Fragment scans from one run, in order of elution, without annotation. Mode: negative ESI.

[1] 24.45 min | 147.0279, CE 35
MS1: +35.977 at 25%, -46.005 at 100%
(59.0120,0.305),
(59.9535,0.328),
(64.8885,0.310),
(80.9617,0.363),
(139.0797,0.381),
(139.1271,0.459),
(147.0270,1.000)

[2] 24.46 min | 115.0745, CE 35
(59.0121,0.055),
(68.9938,0.087),
(71.0121,0.973),
(71.0484,0.150),
(100.9453,0.053),
(115.0745,1.000)

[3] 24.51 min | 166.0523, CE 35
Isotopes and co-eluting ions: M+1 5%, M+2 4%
(68.9940,0.059),
(79.9555,0.351),
(80.9634,0.029),
(166.0523,1.000)

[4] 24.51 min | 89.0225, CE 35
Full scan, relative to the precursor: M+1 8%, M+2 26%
(51.9148,0.021),
(59.0122,0.037),
(71.0120,0.059),
(73.0097,0.082),
(86.8941,0.026),
(89.0226,1.000)

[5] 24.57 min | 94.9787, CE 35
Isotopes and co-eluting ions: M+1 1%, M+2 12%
(76.9682,1.000),
(94.9787,0.721)

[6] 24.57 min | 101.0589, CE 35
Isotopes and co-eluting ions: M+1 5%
(56.9941,0.715),
(57.0328,0.021),
(60.9914,0.415),
(73.0276,0.020),
(99.0408,0.016),
(101.0588,1.000)

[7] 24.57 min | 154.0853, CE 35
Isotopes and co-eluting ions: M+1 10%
(54.0549,0.041),
(127.0749,0.065),
(146.1570,0.056),
(154.0852,1.000)

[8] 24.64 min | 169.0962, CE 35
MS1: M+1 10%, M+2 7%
(66.0330,0.022),
(70.0335,0.019),
(71.0120,0.071),
(72.9072,0.020),
(125.0952,0.067),
(135.1812,0.019),
(153.0907,0.025),
(169.0963,1.000)

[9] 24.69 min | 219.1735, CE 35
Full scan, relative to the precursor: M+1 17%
(219.1133,0.011),
(219.1302,0.008),
(219.1736,1.000),
(219.2592,0.014)

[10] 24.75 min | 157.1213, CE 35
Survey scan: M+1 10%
(85.0644,0.019),
(113.0588,0.098),
(113.0953,0.024),
(119.1373,0.017),
(124.0569,0.016),
(157.1214,1.000)

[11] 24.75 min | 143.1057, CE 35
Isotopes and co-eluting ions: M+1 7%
(78.9981,0.042),
(83.0484,0.038),
(99.0433,0.099),
(143.1057,1.000)

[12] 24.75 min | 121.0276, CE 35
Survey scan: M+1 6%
(76.9337,0.058),
(79.0098,0.053),
(79.9553,0.065),
(93.0328,0.144),
(94.9911,0.165),
(96.1100,0.064),
(121.0275,1.000)

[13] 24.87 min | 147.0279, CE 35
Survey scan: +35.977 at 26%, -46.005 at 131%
(79.5678,0.580),
(84.8340,0.742),
(86.4092,0.607),
(104.3565,0.605),
(108.9070,0.599),
(110.3308,0.809),
(147.0272,1.000)

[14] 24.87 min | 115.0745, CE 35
(58.0118,0.037),
(59.0122,0.059),
(68.9942,0.057),
(71.0121,1.000),
(71.0485,0.122),
(115.0745,0.916)

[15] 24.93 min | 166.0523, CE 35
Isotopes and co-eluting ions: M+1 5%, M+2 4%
(68.9940,0.051),
(79.9555,0.370),
(80.9634,0.029),
(166.0523,1.000)

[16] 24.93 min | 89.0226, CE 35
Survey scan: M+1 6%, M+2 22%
(59.0122,0.035),
(73.0100,0.040),
(89.0226,1.000)

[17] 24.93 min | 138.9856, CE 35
(62.0103,0.125),
(73.0278,0.233),
(78.9573,0.593),
(113.9332,1.000)

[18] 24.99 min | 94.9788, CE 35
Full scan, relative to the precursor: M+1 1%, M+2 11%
(76.9682,1.000),
(94.9787,0.751)

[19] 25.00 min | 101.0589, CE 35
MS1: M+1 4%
(56.9942,0.660),
(60.9914,0.392),
(61.9866,0.024),
(73.0276,0.026),
(82.0973,0.014),
(99.0406,0.028),
(101.0589,1.000)

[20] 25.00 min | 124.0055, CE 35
(78.0306,0.302),
(79.9555,0.516),
(124.0053,1.000)

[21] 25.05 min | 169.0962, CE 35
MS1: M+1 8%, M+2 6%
(53.0424,0.014),
(68.0125,0.016),
(71.0120,0.057),
(81.9512,0.021),
(125.0952,0.060),
(140.0694,0.021),
(142.1212,0.020),
(152.9530,0.021),
(169.0962,1.000)

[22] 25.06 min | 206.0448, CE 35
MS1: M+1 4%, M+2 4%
(79.9554,0.098),
(166.0523,1.000)

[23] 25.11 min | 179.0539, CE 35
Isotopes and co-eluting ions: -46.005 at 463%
(80.7465,0.428),
(161.0432,0.592),
(179.0540,1.000)

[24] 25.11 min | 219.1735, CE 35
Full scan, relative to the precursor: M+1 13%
(219.0860,0.011),
(219.1390,0.015),
(219.1736,1.000),
(219.2183,0.012),
(219.2500,0.005),
(219.2732,0.007)

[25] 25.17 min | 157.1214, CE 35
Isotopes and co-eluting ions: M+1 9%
(59.0119,0.016),
(90.9694,0.020),
(103.9649,0.017),
(113.0590,0.109),
(124.0669,0.019),
(157.1214,1.000)

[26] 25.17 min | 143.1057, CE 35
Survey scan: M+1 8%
(51.0729,0.020),
(78.9981,0.041),
(83.0481,0.032),
(99.0432,0.132),
(99.0795,0.025),
(125.0585,0.040),
(143.1057,1.000)

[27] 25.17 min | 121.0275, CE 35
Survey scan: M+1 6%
(93.0329,0.137),
(94.9910,0.200),
(99.1128,0.060),
(103.0929,0.058),
(112.0144,0.054),
(121.0275,1.000)

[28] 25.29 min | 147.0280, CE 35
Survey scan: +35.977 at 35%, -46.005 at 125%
(70.0158,0.424),
(75.0219,0.433),
(94.9195,0.530),
(106.9419,0.613),
(122.1268,0.542),
(147.0269,1.000)

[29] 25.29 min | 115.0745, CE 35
(59.0123,0.066),
(68.9941,0.127),
(71.0121,1.000),
(71.0486,0.194),
(89.9214,0.047),
(115.0746,0.792)

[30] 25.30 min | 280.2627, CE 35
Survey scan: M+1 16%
(57.0241,0.205),
(58.0281,0.819),
(58.9124,0.200),
(97.0675,0.246),
(191.1960,0.283),
(210.0376,0.280),
(228.0821,0.264),
(272.0444,0.304),
(280.2620,1.000)

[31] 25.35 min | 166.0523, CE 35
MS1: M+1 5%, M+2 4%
(68.9940,0.045),
(79.9555,0.347),
(80.9633,0.030),
(122.9654,0.010),
(166.0523,1.000)

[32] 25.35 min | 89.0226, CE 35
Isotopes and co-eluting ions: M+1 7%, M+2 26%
(73.0099,0.051),
(89.0226,1.000)

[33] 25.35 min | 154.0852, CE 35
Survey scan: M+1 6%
(52.0481,0.060),
(85.0023,0.060),
(110.0592,0.113),
(115.0387,0.061),
(127.0241,0.114),
(154.0855,1.000)

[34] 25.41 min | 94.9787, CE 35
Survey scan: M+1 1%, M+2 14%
(76.9682,1.000),
(94.9787,0.847)

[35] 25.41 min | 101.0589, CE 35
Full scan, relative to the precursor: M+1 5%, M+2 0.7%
(56.9942,0.675),
(60.9914,0.380),
(62.9233,0.014),
(73.0279,0.017),
(85.9950,0.014),
(99.0407,0.044),
(101.0589,1.000)

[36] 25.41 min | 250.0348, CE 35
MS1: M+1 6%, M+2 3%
(79.9558,0.026),
(137.0226,0.025),
(166.0524,1.000)

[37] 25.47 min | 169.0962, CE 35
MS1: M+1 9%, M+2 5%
(66.0330,0.018),
(71.0121,0.081),
(88.9166,0.015),
(125.0950,0.080),
(140.0695,0.035),
(142.1207,0.028),
(169.0962,1.000)

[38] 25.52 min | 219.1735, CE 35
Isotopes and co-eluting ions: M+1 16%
(219.0786,0.009),
(219.1133,0.013),
(219.1388,0.013),
(219.1736,1.000),
(219.2183,0.013),
(219.2579,0.013)

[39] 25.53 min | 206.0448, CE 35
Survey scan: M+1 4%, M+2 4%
(79.9553,0.070),
(166.0523,1.000)

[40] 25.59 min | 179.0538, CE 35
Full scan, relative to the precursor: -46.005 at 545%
(61.1273,0.593),
(97.2862,0.676),
(98.6171,0.567),
(156.5885,0.690),
(161.0437,0.745),
(179.0543,1.000)

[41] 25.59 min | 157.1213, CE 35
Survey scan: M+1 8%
(57.9800,0.016),
(71.9257,0.013),
(90.9693,0.025),
(95.0479,0.018),
(113.0590,0.088),
(157.1214,1.000)

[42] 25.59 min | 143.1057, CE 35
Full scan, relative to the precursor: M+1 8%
(78.9984,0.024),
(83.0481,0.034),
(99.0431,0.106),
(99.9240,0.096),
(143.1057,1.000)

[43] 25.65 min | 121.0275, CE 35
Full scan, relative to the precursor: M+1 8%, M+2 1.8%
(65.0374,0.058),
(93.0327,0.170),
(94.9912,0.229),
(121.0276,1.000)

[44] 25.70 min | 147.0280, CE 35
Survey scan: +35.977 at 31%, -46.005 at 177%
(61.0599,0.424),
(72.9912,0.541),
(76.9026,0.541),
(76.9818,0.453),
(101.0226,0.534),
(147.0279,1.000)

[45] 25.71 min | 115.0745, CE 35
(50.9959,0.041),
(56.9985,0.042),
(59.0120,0.072),
(68.9941,0.075),
(71.0122,0.943),
(71.0484,0.189),
(115.0745,1.000)

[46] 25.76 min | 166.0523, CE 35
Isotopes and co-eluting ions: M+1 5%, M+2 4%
(68.9940,0.050),
(79.9555,0.393),
(80.9633,0.033),
(122.9655,0.009),
(166.0523,1.000)

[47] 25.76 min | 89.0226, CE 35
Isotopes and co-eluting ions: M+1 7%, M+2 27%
(59.0121,0.031),
(73.0097,0.057),
(89.0226,1.000)

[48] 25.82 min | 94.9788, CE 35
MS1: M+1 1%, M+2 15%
(76.9682,1.000),
(94.9787,0.861)

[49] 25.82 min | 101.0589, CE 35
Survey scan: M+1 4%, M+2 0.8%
(56.9941,0.756),
(60.9914,0.480),
(73.0276,0.033),
(99.0406,0.027),
(101.0588,1.000)

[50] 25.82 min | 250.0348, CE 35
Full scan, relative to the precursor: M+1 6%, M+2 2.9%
(79.9557,0.023),
(166.0523,1.000)

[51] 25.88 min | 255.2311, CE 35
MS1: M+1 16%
(166.0526,0.012),
(255.2310,1.000)

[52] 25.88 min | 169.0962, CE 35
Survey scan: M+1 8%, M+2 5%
(66.0332,0.022),
(68.0125,0.022),
(71.0119,0.073),
(82.0281,0.025),
(125.0950,0.067),
(140.0697,0.025),
(169.0962,1.000)

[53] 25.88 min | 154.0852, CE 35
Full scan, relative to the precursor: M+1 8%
(54.0605,0.044),
(85.0027,0.067),
(99.1151,0.060),
(110.0590,0.079),
(127.0241,0.164),
(133.1611,0.061),
(154.0855,1.000)

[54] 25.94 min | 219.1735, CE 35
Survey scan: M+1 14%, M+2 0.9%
(219.0750,0.006),
(219.0976,0.008),
(219.1154,0.008),
(219.1378,0.009),
(219.1735,1.000),
(219.2578,0.013)

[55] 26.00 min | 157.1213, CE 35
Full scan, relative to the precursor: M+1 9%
(86.9348,0.015),
(90.9695,0.049),
(95.0482,0.023),
(113.0585,0.090),
(127.8434,0.020),
(157.1214,1.000)

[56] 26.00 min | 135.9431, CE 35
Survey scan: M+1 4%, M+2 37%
(80.9633,0.030),
(109.9107,0.021),
(109.9401,1.000),
(135.9430,0.714)

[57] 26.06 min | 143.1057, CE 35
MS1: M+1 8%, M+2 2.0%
(60.0493,0.018),
(66.9560,0.018),
(78.9982,0.034),
(83.0487,0.022),
(99.0430,0.083),
(99.0793,0.025),
(143.1057,1.000)

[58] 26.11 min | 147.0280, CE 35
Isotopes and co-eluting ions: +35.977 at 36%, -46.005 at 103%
(58.0139,0.417),
(59.0122,0.566),
(75.0071,0.698),
(85.0279,0.606),
(87.0069,0.524),
(96.0157,0.470),
(147.0275,1.000)

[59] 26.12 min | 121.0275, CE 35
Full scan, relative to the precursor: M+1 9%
(79.9556,0.076),
(93.0327,0.147),
(94.9912,0.095),
(121.0276,1.000)

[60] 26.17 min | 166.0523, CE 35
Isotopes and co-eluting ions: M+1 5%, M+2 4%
(68.9941,0.058),
(79.9556,0.399),
(80.9634,0.028),
(122.9657,0.013),
(166.0524,1.000)

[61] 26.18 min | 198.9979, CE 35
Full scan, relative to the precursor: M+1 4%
(58.9922,0.199),
(68.9940,0.251),
(128.9949,1.000),
(129.0343,0.021),
(146.9855,0.150),
(180.9411,0.028)

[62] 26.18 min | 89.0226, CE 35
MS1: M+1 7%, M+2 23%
(59.0122,0.033),
(71.0123,0.047),
(73.0097,0.052),
(89.0226,1.000)

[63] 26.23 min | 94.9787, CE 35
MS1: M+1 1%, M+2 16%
(76.9682,1.000),
(94.9787,0.880)

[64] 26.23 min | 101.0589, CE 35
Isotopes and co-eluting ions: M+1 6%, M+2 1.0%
(56.9942,0.817),
(60.9914,0.442),
(61.9865,0.032),
(99.0410,0.029),
(101.0589,1.000)

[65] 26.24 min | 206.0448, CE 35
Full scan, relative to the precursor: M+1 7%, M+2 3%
(79.9554,0.074),
(166.0523,1.000)

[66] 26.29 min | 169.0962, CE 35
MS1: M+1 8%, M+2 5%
(71.0120,0.067),
(71.0682,0.018),
(101.1307,0.017),
(109.9101,0.016),
(125.0948,0.057),
(142.1220,0.034),
(169.0962,1.000)

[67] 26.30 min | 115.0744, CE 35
(58.9729,0.045),
(60.0203,0.042),
(68.9941,0.142),
(71.0121,1.000),
(71.0484,0.153),
(75.0950,0.052),
(115.0746,0.939)

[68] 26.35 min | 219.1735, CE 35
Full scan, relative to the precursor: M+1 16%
(219.0949,0.008),
(219.1149,0.008),
(219.1306,0.006),
(219.1384,0.006),
(219.1735,1.000),
(219.2644,0.013)

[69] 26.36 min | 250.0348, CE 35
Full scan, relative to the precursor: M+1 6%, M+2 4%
(79.9557,0.035),
(166.0523,1.000)

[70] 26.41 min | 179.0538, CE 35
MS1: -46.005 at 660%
(50.8427,0.760),
(55.4150,0.667),
(74.2858,1.000),
(77.1746,0.857),
(85.0018,0.801),
(101.1922,0.854),
(106.7436,0.958),
(121.7154,0.818)

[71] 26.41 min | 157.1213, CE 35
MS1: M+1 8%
(74.9923,0.019),
(85.0279,0.020),
(90.9694,0.048),
(113.0589,0.094),
(113.0955,0.019),
(136.9907,0.017),
(157.1215,1.000)

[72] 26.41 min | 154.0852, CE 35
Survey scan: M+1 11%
(53.9330,0.059),
(66.7659,0.066),
(127.0240,0.152),
(154.0852,1.000)

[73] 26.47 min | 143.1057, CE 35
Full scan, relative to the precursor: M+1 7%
(78.9983,0.041),
(79.1072,0.022),
(99.0430,0.070),
(143.1057,1.000)

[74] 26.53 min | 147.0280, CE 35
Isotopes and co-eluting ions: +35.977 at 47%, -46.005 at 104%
(50.9807,0.661),
(61.9868,0.881),
(85.0276,1.000),
(147.0275,0.987)

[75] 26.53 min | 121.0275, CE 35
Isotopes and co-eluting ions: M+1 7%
(79.9555,0.142),
(93.0324,0.146),
(94.9912,0.143),
(121.0276,1.000)

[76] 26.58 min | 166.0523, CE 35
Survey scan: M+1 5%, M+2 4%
(68.9940,0.052),
(79.9555,0.378),
(80.9633,0.029),
(122.9655,0.013),
(166.0523,1.000)

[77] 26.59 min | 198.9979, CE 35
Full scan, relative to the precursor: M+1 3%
(58.9922,0.241),
(68.9940,0.279),
(128.9948,1.000),
(130.9913,0.023),
(146.9856,0.150),
(180.9410,0.029)

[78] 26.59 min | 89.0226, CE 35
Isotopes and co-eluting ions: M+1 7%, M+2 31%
(59.0121,0.044),
(69.9108,0.028),
(71.0122,0.029),
(73.0097,0.054),
(83.0532,0.031),
(89.0226,1.000)

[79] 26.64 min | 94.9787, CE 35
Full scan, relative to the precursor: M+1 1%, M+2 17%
(76.9682,1.000),
(94.9787,0.833)

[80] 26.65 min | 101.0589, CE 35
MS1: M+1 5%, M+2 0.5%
(56.9941,0.783),
(60.9914,0.448),
(61.9865,0.022),
(73.0278,0.020),
(87.0800,0.016),
(99.0410,0.042),
(101.0589,1.000)

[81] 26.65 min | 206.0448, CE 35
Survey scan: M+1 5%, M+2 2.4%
(79.9553,0.077),
(166.0522,1.000)

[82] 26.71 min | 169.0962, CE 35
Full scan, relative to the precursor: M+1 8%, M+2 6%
(64.0976,0.017),
(71.0120,0.081),
(75.9105,0.017),
(82.8732,0.016),
(125.0949,0.072),
(142.1213,0.029),
(169.0962,1.000)

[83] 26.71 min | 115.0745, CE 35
(59.0122,0.053),
(68.9940,0.088),
(71.0121,1.000),
(71.0484,0.211),
(72.9982,0.048),
(115.0745,0.920)

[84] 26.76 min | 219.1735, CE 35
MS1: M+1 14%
(219.0744,0.005),
(219.0959,0.006),
(219.1144,0.010),
(219.1736,1.000),
(219.2165,0.007),
(219.2583,0.012)

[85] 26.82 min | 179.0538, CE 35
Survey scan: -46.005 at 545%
(50.3845,0.604),
(51.3971,0.680),
(53.7074,0.594),
(76.8436,0.724),
(83.0483,0.857),
(98.0288,0.728),
(158.9859,1.000)

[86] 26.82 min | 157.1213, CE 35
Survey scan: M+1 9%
(90.9694,0.046),
(113.0588,0.097),
(157.1215,1.000)

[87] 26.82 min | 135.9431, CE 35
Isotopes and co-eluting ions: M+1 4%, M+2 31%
(80.9632,0.026),
(109.9401,1.000),
(135.9431,0.646)

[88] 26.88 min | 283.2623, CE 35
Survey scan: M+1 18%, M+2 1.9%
(166.0520,0.023),
(283.2623,1.000)

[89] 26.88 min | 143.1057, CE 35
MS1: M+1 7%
(78.9982,0.035),
(80.9286,0.027),
(99.0431,0.119),
(143.1057,1.000)

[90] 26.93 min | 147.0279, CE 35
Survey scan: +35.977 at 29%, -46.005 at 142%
(51.9153,0.580),
(55.9209,0.631),
(67.0012,0.715),
(147.0271,1.000)

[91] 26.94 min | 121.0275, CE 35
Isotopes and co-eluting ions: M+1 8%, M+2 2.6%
(56.9384,0.058),
(65.0557,0.059),
(79.9560,0.070),
(93.0329,0.192),
(94.9910,0.118),
(121.0275,1.000)

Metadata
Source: Mus musculus
Acquired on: Thermo Q Exactive Orbitrap
Preparation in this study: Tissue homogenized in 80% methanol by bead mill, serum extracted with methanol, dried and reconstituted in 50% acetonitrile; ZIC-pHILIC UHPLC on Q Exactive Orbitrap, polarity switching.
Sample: time: embryonic day 18; material: fetal brain; health: normal pregnancy (euglycemic); treatment: 13C-glucose infusion of dam for 3 hours; genotype: wild type dam
Data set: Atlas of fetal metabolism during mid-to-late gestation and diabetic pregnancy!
